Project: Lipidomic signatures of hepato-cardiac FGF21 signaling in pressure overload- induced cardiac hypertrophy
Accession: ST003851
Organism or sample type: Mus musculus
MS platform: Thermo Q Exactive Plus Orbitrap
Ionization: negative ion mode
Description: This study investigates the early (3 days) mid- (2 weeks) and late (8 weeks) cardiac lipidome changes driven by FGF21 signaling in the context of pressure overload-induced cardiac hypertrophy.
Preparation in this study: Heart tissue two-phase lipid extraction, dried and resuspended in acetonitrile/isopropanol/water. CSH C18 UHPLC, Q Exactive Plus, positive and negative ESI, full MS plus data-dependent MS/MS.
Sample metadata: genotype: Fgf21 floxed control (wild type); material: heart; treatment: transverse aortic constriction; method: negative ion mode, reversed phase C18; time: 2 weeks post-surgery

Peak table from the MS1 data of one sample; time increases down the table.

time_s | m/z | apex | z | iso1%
828 | 913.6636 | 3.3e5 | 1 | 64
828 | 695.5046 | 1.8e5 | - | -
828 | 848.6391 | 1.5e5 | 1 | 57
828 | 215.0130 | 7.4e4 | - | -
828 | 626.5487 | 7.2e4 | - | -
828 | 365.0050 | 7.0e4 | - | -
828 | 281.0057 | 6.8e4 | - | -
829 | 785.6578 | 2.7e5 | 1 | 60
829 | 825.6229 | 1.6e5 | - | -
829 | 782.6087 | 1.4e5 | 1 | 46
829 | 1074.7545 | 1.4e5 | 1 | 73
829 | 677.5457 | 7.6e4 | - | -
829 | 744.5923 | 7.0e4 | - | -
829 | 433.0485 | 6.5e4 | - | -
830 | 1024.7390 | 1.9e5 | 1 | 82
830 | 818.6302 | 6.8e4 | - | -
831 | 874.6554 | 2.6e5 | 1 | 64
831 | 720.5771 | 1.1e5 | - | -
831 | 212.9974 | 9.3e4 | - | -
832 | 766.5669 | 3.5e5 | 1 | 57
832 | 799.6072 | 3.2e5 | - | -
832 | 751.5672 | 2.6e5 | 1 | 50
832 | 754.5654 | 2.0e5 | - | -
832 | 1050.7547 | 1.2e5 | 1 | 75
832 | 696.5073 | 8.3e4 | - | -
833 | 860.6185 | 3.5e5 | 1 | 45
833 | 1056.7419 | 1.1e5 | 1 | 89
834 | 1180.7958 | 2.7e5 | 1 | 80
835 | 727.6218 | 1.2e5 | - | -
835 | 830.6739 | 1.1e5 | - | -
835 | 757.6240 | 9.3e4 | 1 | 64
836 | 701.6062 | 1.3e5 | - | -
836 | 686.6222 | 9.5e4 | - | -
836 | 243.8992 | 2.2e5 | - | -
836 | 245.8947 | 8.7e4 | - | -
836 | 800.6028 | 7.8e4 | - | -
836 | 190.8583 | 7.8e4 | - | -
837 | 642.5608 | 2.9e5 | 1 | 45
837 | 720.5772 | 1.9e5 | 1 | 44
837 | 760.5874 | 1.0e5 | - | -
